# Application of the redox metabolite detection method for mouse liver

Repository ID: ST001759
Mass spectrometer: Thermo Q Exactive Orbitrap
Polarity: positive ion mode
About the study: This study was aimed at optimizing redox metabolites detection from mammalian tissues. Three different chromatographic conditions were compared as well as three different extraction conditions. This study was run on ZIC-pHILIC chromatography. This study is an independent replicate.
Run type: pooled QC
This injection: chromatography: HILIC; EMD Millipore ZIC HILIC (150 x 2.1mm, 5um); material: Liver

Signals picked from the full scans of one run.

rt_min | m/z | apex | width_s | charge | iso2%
19.42 | 226.936 | 6.6e4 | 63 | - | -
19.42 | 124.076 | 2.3e4 | 92 | - | -
19.42 | 196.105 | 2.0e4 | 48 | - | -
19.42 | 223.169 | 1.9e4 | 21 | - | -
19.42 | 142.006 | 1.9e4 | 32 | - | -
19.42 | 181.086 | 1.8e4 | 15 | - | -
19.42 | 148.061 | 1.6e4 | 12 | - | -
19.42 | 159.158 | 1.2e4 | 18 | - | -
19.45 | 322.879 | 4.3e4 | 59 | - | -
19.45 | 466.828 | 1.9e4 | 20 | - | -
19.45 | 152.071 | 1.5e4 | 26 | - | -
19.47 | 284.920 | 5.0e4 | 56 | - | -
19.47 | 366.869 | 3.3e4 | 44 | - | -
19.47 | 141.066 | 2.1e4 | 29 | - | -
19.47 | 568.783 | 1.8e4 | 24 | - | -
19.47 | 230.140 | 1.4e4 | 15 | - | -
19.47 | 172.141 | 1.4e4 | 11 | - | -
19.50 | 422.838 | 1.8e4 | 20 | - | -
19.52 | 240.931 | 3.8e4 | 74 | - | -
19.52 | 450.851 | 2.5e4 | 30 | - | -
19.52 | 280.923 | 2.3e4 | 54 | - | -
19.52 | 170.154 | 2.1e4 | 27 | - | -
19.52 | 332.900 | 2.0e4 | 44 | - | -
19.55 | 126.055 | 4.6e4 | 26 | - | -
19.55 | 261.121 | 2.7e4 | 97 | - | -
19.55 | 163.112 | 2.4e4 | 41 | - | -
19.55 | 175.133 | 2.3e4 | 50 | - | -
19.57 | 464.844 | 3.1e4 | 32 | - | -
19.57 | 141.128 | 1.8e4 | 24 | - | -
19.57 | 154.050 | 1.6e4 | 15 | - | -
19.60 | 530.829 | 4.5e4 | 32 | - | -
19.60 | 378.905 | 3.9e4 | 45 | - | -
19.60 | 472.833 | 1.7e4 | 27 | - | -
19.60 | 550.812 | 1.6e4 | 17 | - | -
19.60 | 425.287 | 1.5e4 | 15 | - | -
19.62 | 346.895 | 3.6e4 | 41 | - | -
19.62 | 656.775 | 1.7e4 | 12 | - | -
19.62 | 406.862 | 1.7e4 | 36 | - | -
19.62 | 125.037 | 1.4e4 | 23 | - | -
19.65 | 358.892 | 5.6e4 | 38 | - | -
